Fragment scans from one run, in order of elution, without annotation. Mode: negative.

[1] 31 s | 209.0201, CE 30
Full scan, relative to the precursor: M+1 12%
122.996: 100; 69.976: 73; 50.004: 31; 52.020: 30; 143.005: 22; 77.014: 20; 65.999: 15; 113.966: 13; 96.960: 10; 82.962: 4; 97.986: 4

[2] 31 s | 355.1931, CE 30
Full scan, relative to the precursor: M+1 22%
355.195: 100; 183.011: 4; 138.056: 1; 65.999: 1

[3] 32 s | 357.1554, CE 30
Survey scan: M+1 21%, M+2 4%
138.056: 100; 159.055: 15; 133.042: 14; 284.101: 8; 52.019: 8; 355.196: 5; 205.097: 5; 212.082: 5; 152.069: 4; 203.082: 3; 66.036: 3; 177.065: 3; 257.087: 3; 238.064: 2; 139.052: 2

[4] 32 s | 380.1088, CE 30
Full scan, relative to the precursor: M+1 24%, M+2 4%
213.041: 100; 41.999: 38; 141.020: 19; 227.056: 13; 133.999: 13; 154.026: 10; 90.010: 5; 140.011: 4; 84.009: 4; 130.052: 3; 185.009: 3; 125.996: 3; 207.020: 3; 112.041: 3; 179.023: 2; 126.032: 2

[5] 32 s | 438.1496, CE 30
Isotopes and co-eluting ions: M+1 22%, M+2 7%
156.066: 100; 124.041: 47; 41.999: 11; 112.040: 6; 57.994: 6; 337.070: 5; 126.056: 5; 110.024: 3; 89.024: 3; 277.058: 3; 438.155: 3; 322.094: 2; 222.075: 2

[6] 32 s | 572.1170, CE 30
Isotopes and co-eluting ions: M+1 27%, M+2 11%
80.966: 100; 206.013: 64; 159.971: 25; 96.009: 7; 142.050: 3

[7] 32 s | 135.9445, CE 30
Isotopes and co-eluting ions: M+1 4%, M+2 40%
109.944: 100

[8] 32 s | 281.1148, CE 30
96.960: 100; 124.041: 48; 65.999: 14; 52.020: 8; 112.041: 5; 64.020: 5; 96.010: 5; 79.957: 3; 119.026: 3; 42.000: 2

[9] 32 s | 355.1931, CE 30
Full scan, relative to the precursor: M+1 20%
355.195: 100; 183.012: 4; 341.180: 1; 124.991: 1; 138.054: 1

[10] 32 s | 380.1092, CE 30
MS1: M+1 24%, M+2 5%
213.041: 100; 41.999: 51; 130.051: 23; 141.020: 23; 84.009: 19; 133.999: 11; 227.056: 11; 154.028: 10; 112.040: 10; 90.009: 6; 212.092: 6; 140.011: 6; 125.996: 5; 65.999: 4; 185.008: 3; 87.046: 3; 106.004: 3; 252.050: 3; 180.030: 3; 255.045: 3; 207.018: 3; 123.009: 2

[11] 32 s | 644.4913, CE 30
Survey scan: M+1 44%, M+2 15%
644.495: 100; 388.252: 2

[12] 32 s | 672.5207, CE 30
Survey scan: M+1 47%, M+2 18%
672.525: 100; 644.500: 6; 388.252: 1; 112.040: 1

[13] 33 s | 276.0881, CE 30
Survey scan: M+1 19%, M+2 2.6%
79.958: 100; 219.066: 29; 80.966: 26; 144.044: 15; 147.044: 15; 65.999: 14; 174.057: 13; 203.054: 13; 249.068: 13; 189.003: 11; 112.039: 11; 218.053: 11; 186.056: 10; 98.025: 10; 119.992: 9; 191.029: 9; 190.051: 9; 200.035: 9; 146.026: 9; 128.048: 9; 172.038: 8; 165.051: 8

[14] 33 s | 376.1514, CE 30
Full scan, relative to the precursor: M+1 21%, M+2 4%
126.060: 100

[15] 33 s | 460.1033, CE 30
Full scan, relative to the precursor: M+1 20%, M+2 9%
124.992: 100; 96.960: 10; 112.040: 7; 126.056: 2

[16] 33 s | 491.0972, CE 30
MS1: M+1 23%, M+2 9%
124.991: 100; 303.098: 41; 257.056: 36; 276.085: 14; 96.959: 9; 213.065: 7; 230.043: 2; 112.040: 2

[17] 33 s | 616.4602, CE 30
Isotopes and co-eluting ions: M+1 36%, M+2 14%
616.462: 100; 360.219: 2

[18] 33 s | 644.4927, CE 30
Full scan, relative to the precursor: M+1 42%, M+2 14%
644.494: 100; 388.253: 2

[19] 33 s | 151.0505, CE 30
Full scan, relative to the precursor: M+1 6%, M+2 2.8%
50.008: 100; 61.989: 93; 40.008: 70; 52.020: 34; 40.020: 30; 42.009: 15

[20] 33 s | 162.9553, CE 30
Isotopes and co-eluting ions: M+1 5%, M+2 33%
109.942: 100; 135.945: 13; 89.014: 3; 63.016: 2

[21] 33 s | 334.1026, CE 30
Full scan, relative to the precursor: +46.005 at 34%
112.039: 100; 65.999: 40; 135.946: 21; 80.971: 7; 165.098: 6; 163.015: 6; 151.046: 6; 178.054: 6; 165.059: 5; 124.039: 5; 239.085: 4; 106.027: 4; 82.962: 4; 41.998: 4; 89.023: 4; 132.043: 3; 124.992: 3; 82.954: 3; 177.066: 3; 118.026: 2

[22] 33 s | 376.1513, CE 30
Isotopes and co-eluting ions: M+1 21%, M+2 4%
126.060: 100; 161.072: 2

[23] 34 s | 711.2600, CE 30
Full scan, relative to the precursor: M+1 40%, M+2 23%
112.040: 100; 126.056: 68; 251.103: 44; 376.148: 28; 237.087: 15; 165.066: 7; 65.998: 6; 209.059: 2

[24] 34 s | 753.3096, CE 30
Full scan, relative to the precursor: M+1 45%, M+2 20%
251.103: 100; 126.056: 82; 376.151: 53

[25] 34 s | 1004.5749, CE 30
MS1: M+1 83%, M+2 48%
1004.578: 100; 958.538: 46; 65.999: 9; 112.040: 7

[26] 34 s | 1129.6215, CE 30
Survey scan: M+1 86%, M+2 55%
1004.579: 100; 958.536: 13

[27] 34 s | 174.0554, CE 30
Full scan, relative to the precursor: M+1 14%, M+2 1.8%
46.996: 100; 116.050: 50; 85.971: 37; 114.936: 34; 144.044: 33; 99.008: 30; 146.061: 26; 65.999: 21; 93.031: 21; 90.035: 20; 102.032: 17; 126.039: 10; 118.030: 5; 68.999: 4; 45.996: 3

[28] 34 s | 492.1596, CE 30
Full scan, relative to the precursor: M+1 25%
250.071: 100; 156.066: 27; 124.991: 15; 124.040: 8; 170.047: 5; 221.030: 3; 304.101: 3; 112.040: 2

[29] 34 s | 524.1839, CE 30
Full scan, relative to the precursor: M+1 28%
156.065: 100; 399.135: 21; 124.039: 15; 226.071: 11; 222.074: 11; 199.058: 10; 210.042: 6; 212.057: 4; 126.056: 3; 327.166: 3; 184.057: 3; 274.035: 3; 124.992: 2; 112.039: 2

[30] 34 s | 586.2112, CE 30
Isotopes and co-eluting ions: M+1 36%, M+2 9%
112.040: 100; 126.056: 83; 251.103: 26; 65.999: 8; 376.149: 5; 122.995: 4; 133.004: 3

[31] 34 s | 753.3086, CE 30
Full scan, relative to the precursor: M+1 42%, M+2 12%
251.103: 100; 126.056: 87; 376.150: 62

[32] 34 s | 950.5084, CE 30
950.514: 100; 57.976: 11; 251.105: 2; 376.151: 2; 126.055: 1; 947.476: 1

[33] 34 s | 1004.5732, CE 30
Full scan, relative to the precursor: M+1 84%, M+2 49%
1004.580: 100; 958.538: 46; 112.039: 8; 65.999: 8

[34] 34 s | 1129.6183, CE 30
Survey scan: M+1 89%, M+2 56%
1004.579: 100; 958.534: 11

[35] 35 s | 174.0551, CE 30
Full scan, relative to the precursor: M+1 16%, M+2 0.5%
46.996: 100; 116.050: 61; 90.035: 58; 65.998: 46; 102.034: 42; 114.935: 32; 144.050: 31; 147.040: 26; 99.009: 22; 65.038: 17; 85.973: 16; 146.029: 16; 52.023: 12; 66.039: 11; 119.050: 9; 118.023: 9; 50.006: 9; 66.035: 4; 61.988: 3

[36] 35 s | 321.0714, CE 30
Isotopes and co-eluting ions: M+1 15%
108.008: 100; 87.008: 29; 112.040: 28; 65.999: 25; 106.030: 16; 110.975: 14; 166.049: 9; 80.015: 7; 190.051: 5; 134.026: 5; 154.051: 5; 222.070: 4; 171.055: 4; 193.037: 4; 152.035: 4; 162.057: 4; 124.992: 4; 231.078: 4; 262.074: 4; 177.040: 3; 275.066: 3; 90.035: 3

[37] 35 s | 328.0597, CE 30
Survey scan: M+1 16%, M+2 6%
203.013: 100; 121.992: 8; 65.999: 6; 136.008: 4; 80.966: 3; 149.987: 3

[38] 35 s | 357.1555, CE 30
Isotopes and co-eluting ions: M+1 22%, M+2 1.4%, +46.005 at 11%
138.055: 100; 284.098: 19; 112.038: 12; 159.057: 12; 183.016: 11; 137.941: 9; 131.061: 8; 211.055: 7; 133.036: 5; 52.020: 5; 65.998: 5; 97.034: 4; 299.106: 4; 109.020: 3; 238.046: 3; 185.077: 3; 205.095: 3; 66.034: 3; 65.028: 3; 330.150: 3; 178.085: 3; 303.135: 3

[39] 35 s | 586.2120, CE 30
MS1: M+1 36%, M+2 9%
112.040: 100; 126.056: 86; 251.103: 28; 65.999: 8; 376.150: 6; 124.990: 3

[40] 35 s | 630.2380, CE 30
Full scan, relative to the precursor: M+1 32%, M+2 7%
126.056: 100; 251.104: 49; 156.066: 45; 376.149: 13; 124.991: 12; 112.040: 4; 59.014: 2

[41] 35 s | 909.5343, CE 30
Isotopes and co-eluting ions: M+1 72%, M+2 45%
909.539: 100; 541.209: 61; 891.520: 10; 613.229: 4; 630.436: 2

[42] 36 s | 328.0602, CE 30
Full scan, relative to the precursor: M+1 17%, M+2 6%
203.013: 100; 65.999: 6; 121.991: 6; 136.006: 4; 80.964: 3; 149.985: 2

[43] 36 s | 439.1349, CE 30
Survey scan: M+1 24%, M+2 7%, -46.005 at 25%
156.067: 100; 126.056: 95; 124.041: 31; 112.039: 18; 61.989: 15; 72.994: 10; 246.076: 5; 203.012: 4; 157.071: 4; 89.023: 4; 202.038: 3; 135.947: 3; 71.013: 3; 322.088: 3; 152.072: 3; 189.068: 2; 234.081: 2; 247.072: 2; 59.015: 2

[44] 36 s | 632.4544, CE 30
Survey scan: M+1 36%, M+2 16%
632.457: 100; 376.214: 1

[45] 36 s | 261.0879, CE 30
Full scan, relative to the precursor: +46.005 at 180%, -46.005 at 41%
137.941: 100; 126.036: 98; 174.054: 92; 144.046: 51; 158.020: 42; 65.999: 39; 188.034: 37; 216.068: 30; 132.045: 22; 102.036: 22; 161.022: 22; 170.021: 20; 162.058: 19; 207.069: 19; 156.029: 18; 135.944: 16; 178.026: 16; 166.032: 15; 146.015: 15; 133.023: 14; 176.070: 14; 142.030: 13

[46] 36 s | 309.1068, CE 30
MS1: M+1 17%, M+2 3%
141.045: 100; 112.039: 63; 174.056: 62; 183.056: 50; 65.999: 49; 216.066: 47; 160.039: 36; 188.035: 35; 75.009: 34; 234.076: 30; 144.045: 29; 162.057: 26; 89.024: 26; 165.067: 21; 45.035: 21; 116.051: 20; 124.041: 17; 143.061: 17; 73.030: 15; 41.999: 12; 204.029: 11; 146.061: 10

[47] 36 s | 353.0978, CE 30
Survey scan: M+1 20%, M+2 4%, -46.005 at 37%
174.056: 100; 183.056: 52; 141.045: 46; 234.076: 35; 218.045: 26; 162.055: 25; 201.066: 21; 188.034: 19; 144.044: 18; 216.065: 16; 146.061: 14; 116.050: 13; 245.055: 12; 147.045: 12; 143.061: 12; 112.040: 11; 89.024: 11; 75.008: 10; 171.055: 10; 160.040: 9; 233.071: 8; 182.045: 6

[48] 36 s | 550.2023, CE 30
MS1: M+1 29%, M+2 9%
112.040: 100; 268.082: 80; 143.035: 56; 222.040: 17; 113.024: 6; 65.998: 5; 97.029: 3; 156.066: 2

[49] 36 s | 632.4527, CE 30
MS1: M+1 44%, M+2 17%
632.458: 100; 376.216: 1

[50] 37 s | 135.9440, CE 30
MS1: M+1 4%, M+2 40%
109.944: 100

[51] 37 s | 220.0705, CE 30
41.999: 100; 65.998: 21; 174.018: 17; 52.020: 13; 102.034: 7; 138.056: 6; 95.024: 4; 118.030: 3; 146.023: 3

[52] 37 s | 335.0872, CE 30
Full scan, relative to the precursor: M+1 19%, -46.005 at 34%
148.041: 100; 108.009: 66; 65.998: 51; 124.991: 46; 112.040: 43; 64.020: 42; 164.034: 24; 132.045: 21; 180.031: 17; 121.029: 16; 160.040: 13; 96.959: 12; 176.036: 11; 194.045: 10; 204.029: 9; 104.050: 6; 151.039: 6; 80.014: 6; 178.051: 6; 222.039: 5; 113.025: 5; 162.018: 4

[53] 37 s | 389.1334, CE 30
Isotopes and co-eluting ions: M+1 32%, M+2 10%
59.014: 100; 174.020: 23; 173.011: 15; 220.062: 2

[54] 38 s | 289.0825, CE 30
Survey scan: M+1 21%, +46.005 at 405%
204.029: 100; 137.940: 56; 172.041: 50; 262.070: 44; 65.999: 41; 144.046: 33; 132.011: 31; 243.039: 29; 184.998: 26; 187.050: 23; 188.034: 22; 262.084: 20; 173.030: 19; 134.025: 19; 158.027: 18; 176.038: 15; 131.031: 15; 160.042: 15; 115.029: 14; 142.027: 14; 118.028: 14; 156.045: 13

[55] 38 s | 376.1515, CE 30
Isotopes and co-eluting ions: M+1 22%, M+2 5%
126.058: 100

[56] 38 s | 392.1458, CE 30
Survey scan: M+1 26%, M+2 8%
142.051: 100; 149.034: 5; 124.040: 4; 86.025: 4; 177.031: 3; 98.060: 2

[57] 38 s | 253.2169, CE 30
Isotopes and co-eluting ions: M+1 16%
253.216: 100

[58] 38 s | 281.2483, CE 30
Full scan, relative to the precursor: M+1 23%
281.248: 100; 135.946: 1

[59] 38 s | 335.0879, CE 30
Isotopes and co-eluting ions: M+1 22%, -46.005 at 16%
59.014: 100; 273.222: 27; 148.040: 18; 108.009: 12; 147.079: 12; 64.020: 11; 65.999: 11; 124.992: 10; 52.019: 10; 179.142: 9; 255.215: 8; 112.039: 8; 331.263: 8; 134.074: 7; 96.008: 7; 69.034: 6; 164.038: 6; 97.029: 5; 43.019: 5; 125.096: 5; 41.998: 5; 160.037: 4

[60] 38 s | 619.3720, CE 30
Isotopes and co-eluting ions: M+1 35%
592.362: 100; 619.373: 57; 560.334: 10; 542.324: 9; 421.270: 7

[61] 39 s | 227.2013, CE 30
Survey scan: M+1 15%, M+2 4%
227.205: 100; 209.194: 3; 107.001: 1; 66.000: 1; 138.062: 1; 96.998: 1; 122.997: 1; 108.009: 1; 124.000: 1

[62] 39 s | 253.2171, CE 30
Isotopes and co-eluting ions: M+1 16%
253.217: 100; 253.286: 1

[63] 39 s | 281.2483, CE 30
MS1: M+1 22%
281.248: 100

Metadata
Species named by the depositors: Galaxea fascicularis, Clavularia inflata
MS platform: ABI Sciex 6600 TripleTOF
Preparation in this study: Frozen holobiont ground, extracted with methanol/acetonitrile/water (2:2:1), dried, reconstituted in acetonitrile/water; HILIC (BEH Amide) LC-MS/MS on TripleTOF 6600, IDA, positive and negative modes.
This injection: material: whole coral holobiont; time: 72 h; method: HILIC, negative mode; treatment: heat stress (33 °C); chromatography: HILIC; ACQUITY UPLC BEH Amide (100 x 2.1mm,1.7um)
Data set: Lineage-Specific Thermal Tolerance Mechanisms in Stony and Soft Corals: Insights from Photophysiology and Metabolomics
